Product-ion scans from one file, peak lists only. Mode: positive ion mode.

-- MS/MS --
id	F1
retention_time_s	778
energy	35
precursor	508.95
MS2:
214.92	427
232.89	49
261.06	65
296.81	204
307.09	133
314.65	77
321.07	48
345.14	953
359.05	232
375.79	67
376.87	58
379.06	52
381.02	999
395.22	77
398.09	47
398.79	361
434.93	919
436.00	100
441.10	110
444.79	50
451.74	52
452.72	76
480.84	55
490.67	264
491.38	181
499.58	207
500.71	660
508.99	73

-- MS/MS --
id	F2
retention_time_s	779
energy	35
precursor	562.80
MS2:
413.12	36
435.16	69
489.24	35
501.64	118
544.86	143
545.55	105
553.82	999
554.50	270

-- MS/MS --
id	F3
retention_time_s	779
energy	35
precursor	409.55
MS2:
207.91	220
224.15	203
258.87	150
276.85	141
281.06	346
281.96	121
289.06	123
294.16	999
295.16	124
299.06	155
299.87	200
334.98	149
344.99	234
346.03	379
346.99	189
349.06	136
350.16	110
351.29	166
351.98	987
352.91	231
368.13	122
368.77	196
370.19	109
370.92	109
388.62	106
391.07	344
392.21	346
400.36	122

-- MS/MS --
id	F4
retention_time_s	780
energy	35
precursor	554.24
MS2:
227.01	53
325.16	49
340.19	49
341.05	43
355.33	40
369.08	37
386.52	55
404.21	135
404.89	115
405.63	30
413.65	408
425.99	160
427.13	61
439.96	47
443.62	64
444.61	30
448.88	40
461.92	34
471.43	61
479.91	66
480.88	53
490.12	127
491.14	32
535.76	179
536.80	105
545.24	999
545.99	89
553.85	38

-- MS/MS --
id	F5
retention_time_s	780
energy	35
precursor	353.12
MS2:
171.91	74
201.91	114
207.84	63
216.02	112
224.89	770
225.88	233
227.01	373
228.91	62
230.09	76
234.93	76
242.76	278
243.94	144
244.82	212
262.86	80
278.88	137
282.21	68
289.00	453
289.87	54
295.69	127
296.84	999
309.02	131
314.79	176
316.85	57
324.88	94
334.91	175
343.05	95
347.21	76
353.01	94

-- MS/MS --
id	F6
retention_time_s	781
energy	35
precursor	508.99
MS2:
214.89	67
232.60	35
344.97	222
359.02	43
381.05	143
398.57	45
434.84	999
490.49	42
491.20	55
500.07	122
500.97	57

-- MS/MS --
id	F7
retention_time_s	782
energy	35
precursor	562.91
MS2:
395.40	36
434.95	65
453.04	35
489.08	34
501.69	161
544.79	137
545.61	104
553.45	264
554.25	999

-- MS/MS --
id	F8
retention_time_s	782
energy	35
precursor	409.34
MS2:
208.01	300
223.85	131
258.88	142
277.75	142
280.95	429
282.03	154
294.14	376
296.32	126
298.69	243
299.67	183
345.04	290
345.93	395
346.90	126
348.96	142
350.04	214
351.89	999
352.66	274
363.97	161
364.66	231
367.86	188
368.86	138
370.79	129
388.74	125
390.89	334
392.16	399
399.73	267
400.53	130
409.12	163

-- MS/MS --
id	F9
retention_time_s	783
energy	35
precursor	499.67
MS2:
286.98	191
289.16	172
315.03	999
348.71	432
371.08	535
372.02	485
372.98	193
384.06	158
388.64	305
425.01	358
426.07	396
431.04	175
435.23	292
436.01	176
437.05	209
438.94	164
441.05	204
442.91	187
444.72	159
456.81	185
460.92	190
470.99	201
481.31	278
482.17	215
489.85	193
490.53	408
491.18	592
499.72	175

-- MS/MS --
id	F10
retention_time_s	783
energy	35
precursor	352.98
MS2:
199.89	50
201.90	110
207.79	64
224.89	999
225.88	189
226.93	324
229.01	47
230.01	65
230.90	47
234.85	51
242.80	284
244.06	87
244.87	210
262.86	102
279.14	97
282.23	85
289.10	336
293.45	56
296.87	832
308.84	120
314.98	130
325.01	77
332.99	46
334.52	162
335.18	123
342.79	94
347.10	46
352.74	110

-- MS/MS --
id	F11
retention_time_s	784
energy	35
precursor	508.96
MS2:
214.89	125
232.53	35
296.96	64
307.16	31
345.02	303
359.02	74
376.61	43
380.99	307
398.06	37
398.71	92
435.00	999
441.08	35
449.06	39
490.77	85
491.39	72
492.02	44
499.69	70
500.48	118
501.10	46
508.96	34

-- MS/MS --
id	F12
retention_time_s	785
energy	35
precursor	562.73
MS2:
412.95	35
434.90	85
452.81	31
480.66	30
489.83	51
498.62	35
501.76	118
544.77	159
545.50	93
553.89	999
554.55	295

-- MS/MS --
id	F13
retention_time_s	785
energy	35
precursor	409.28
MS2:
207.96	455
258.91	283
259.99	216
278.93	156
280.93	366
288.84	202
294.35	247
299.97	181
334.86	247
335.64	217
341.03	183
341.99	162
342.92	194
345.03	315
346.02	214
348.94	278
351.28	330
351.94	999
352.82	272
363.99	236
365.00	510
368.62	388
380.95	220
391.04	573
392.05	276
398.61	190
400.02	264
408.89	333

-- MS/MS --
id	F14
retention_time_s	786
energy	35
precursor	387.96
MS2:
240.98	182
243.04	189
244.00	249
256.85	291
257.97	989
259.05	327
259.93	635
261.19	173
274.37	193
275.56	279
277.70	999
302.88	277
313.23	546
314.18	176
316.89	250
324.80	419
330.46	521
332.68	242
342.61	310
344.06	296
345.09	198
345.99	203
359.95	343
368.95	366
370.14	633
378.57	343
379.64	228
388.09	450

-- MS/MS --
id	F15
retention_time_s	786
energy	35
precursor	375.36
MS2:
223.89	239
237.88	48
239.89	93
241.86	113
243.09	35
244.87	53
246.90	68
248.99	160
253.08	31
255.84	34
264.89	50
269.98	179
283.03	92
285.08	39
300.94	81
307.04	999
308.07	30
310.98	824
316.90	31
328.79	134
330.06	116
331.06	56
346.06	32
346.80	160
347.85	49
357.51	49

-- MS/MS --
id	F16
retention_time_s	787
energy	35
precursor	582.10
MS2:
432.94	32
454.23	119
455.09	69
472.83	33
507.84	86
508.68	116
517.78	219
520.33	57
537.09	35
563.68	229
564.45	246
565.32	73
572.78	999
573.59	514

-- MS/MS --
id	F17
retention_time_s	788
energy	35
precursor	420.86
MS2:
207.91	303
208.83	230
242.84	157
270.10	168
283.98	175
293.07	357
306.92	471
310.90	240
328.07	190
329.12	290
330.87	999
345.09	312
345.96	371
347.09	428
348.87	147
356.27	312
364.97	286
366.89	172
376.09	150
376.95	215
378.64	191
392.92	441
401.91	451
402.96	363
404.06	212
405.08	141
411.87	360
420.77	286

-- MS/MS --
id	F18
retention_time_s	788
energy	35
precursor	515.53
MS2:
175.02	360
176.14	96
242.12	257
243.15	119
257.06	530
258.19	149
270.99	152
274.25	209
341.27	187
342.28	99
365.04	339
365.96	102
367.24	131
368.19	105
369.28	102
385.07	151
387.08	319
388.01	120
388.99	106
402.03	117
440.95	231
442.22	105
447.52	103
470.01	160
470.99	102
497.26	280
498.40	999
499.39	633

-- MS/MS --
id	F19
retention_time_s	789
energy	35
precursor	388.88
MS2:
242.06	79
257.09	80
257.99	139
259.06	87
260.28	106
261.01	332
278.76	88
306.94	117
314.30	138
315.02	760
320.89	115
325.08	220
329.13	999
331.03	131
332.27	138
332.96	281
344.17	98
344.87	90
346.88	91
350.86	129
360.88	390
370.13	193
370.97	250
372.00	81
374.05	84
378.91	137
380.05	213
388.96	380

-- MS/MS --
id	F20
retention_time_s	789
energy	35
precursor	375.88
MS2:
223.87	306
225.90	70
238.03	61
239.77	131
241.93	123
247.97	43
249.01	159
252.07	43
256.03	57
269.84	183
282.95	119
295.22	47
300.96	69
307.02	859
308.06	239
311.01	999
311.98	257
313.06	70
315.33	53
328.71	149
330.96	50
339.14	45
346.87	75
348.89	70
357.47	87
363.58	71
366.88	125
369.52	68

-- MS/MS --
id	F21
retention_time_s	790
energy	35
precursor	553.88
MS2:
227.02	78
325.13	69
340.36	146
355.30	113
368.90	121
396.07	42
404.26	192
404.97	62
413.26	539
414.03	213
425.21	57
426.12	226
427.06	46
439.95	51
443.68	83
461.95	41
471.41	157
478.92	54
480.01	92
490.11	214
493.31	48
494.31	61
517.70	61
535.27	46
535.95	265
536.78	155
544.87	999
545.54	418

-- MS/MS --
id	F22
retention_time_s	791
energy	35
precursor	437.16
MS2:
309.06	260
345.00	999
408.63	32

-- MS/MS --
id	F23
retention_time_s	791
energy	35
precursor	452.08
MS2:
240.94	91
267.06	116
301.94	78
302.99	93
324.08	95
324.95	999
342.63	741
345.02	121
346.01	191
360.02	108
361.90	469
376.94	63
377.82	201
378.86	85
379.75	125
384.84	63
387.94	164
391.29	72
392.02	186
395.83	80
396.91	100
407.43	199
433.65	91
434.37	100
435.11	125
440.95	67
443.15	135
451.89	105

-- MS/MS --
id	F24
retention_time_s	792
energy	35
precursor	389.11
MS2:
242.32	50
243.07	290
258.97	72
260.94	258
278.99	64
279.85	60
307.05	127
314.98	474
321.12	56
324.90	71
325.98	66
328.97	999
330.06	85
331.09	101
331.91	113
332.94	195
344.00	56
344.94	69
346.85	93
351.09	61
360.96	116
370.33	160
370.98	145
371.61	72
373.39	49
376.68	51
380.53	96
388.95	300

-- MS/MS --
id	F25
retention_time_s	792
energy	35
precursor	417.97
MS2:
175.08	999
175.99	539
206.91	174
217.09	178
232.95	336
250.83	176
255.11	174
262.38	185
288.48	268
290.02	400
290.98	236
329.19	194
343.01	553
344.57	244
346.01	202
353.06	247
355.04	253
357.14	190
357.84	247
361.69	191
364.18	260
372.99	183
374.03	269
399.28	298
400.24	858
400.94	170
408.53	268
409.35	252

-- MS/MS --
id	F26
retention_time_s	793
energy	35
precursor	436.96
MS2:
309.00	206
344.94	999
362.76	42

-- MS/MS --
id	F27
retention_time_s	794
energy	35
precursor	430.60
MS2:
218.84	141
229.00	131
244.86	488
301.91	378
303.08	571
316.10	133
319.66	128
320.82	245
341.09	167
342.03	432
343.06	196
345.03	170
346.05	145
355.02	466
356.02	999
357.05	185
358.65	430
359.71	875
360.73	266
361.99	110
367.02	112
370.86	154
401.77	126
402.94	136
412.04	198
413.18	349
421.03	205
430.86	116

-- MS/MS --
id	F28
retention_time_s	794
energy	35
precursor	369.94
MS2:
184.93	43
239.21	44
240.66	58
242.00	60
242.93	185
258.88	39
260.87	56
296.02	93
298.06	55
300.37	37
306.98	999
309.33	53
310.58	87
311.90	97
312.93	119
314.01	108
315.01	72
318.33	41
324.85	66
325.95	59
326.84	47
342.51	51
343.38	37
351.25	77
351.90	575
352.73	63
363.30	198
369.87	135

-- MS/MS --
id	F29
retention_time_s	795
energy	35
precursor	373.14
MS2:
228.78	35
242.83	999
243.95	104
244.98	46
246.44	35
260.04	81
260.69	225
261.68	31
298.90	31
316.83	66
327.92	34
345.95	53
354.93	57
355.81	34
372.91	224

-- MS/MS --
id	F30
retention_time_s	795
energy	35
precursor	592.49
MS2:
216.10	49
234.20	117
272.16	56
313.13	45
315.14	53
321.35	238
323.16	44
337.31	57
341.19	78
355.23	194
372.08	62
373.21	70
383.27	55
390.24	101
392.14	47
393.21	68
408.26	608
410.20	149
411.27	61
418.41	64
428.14	222
446.14	144
464.11	63
465.01	54
521.42	136
574.37	999
582.87	101
583.58	155
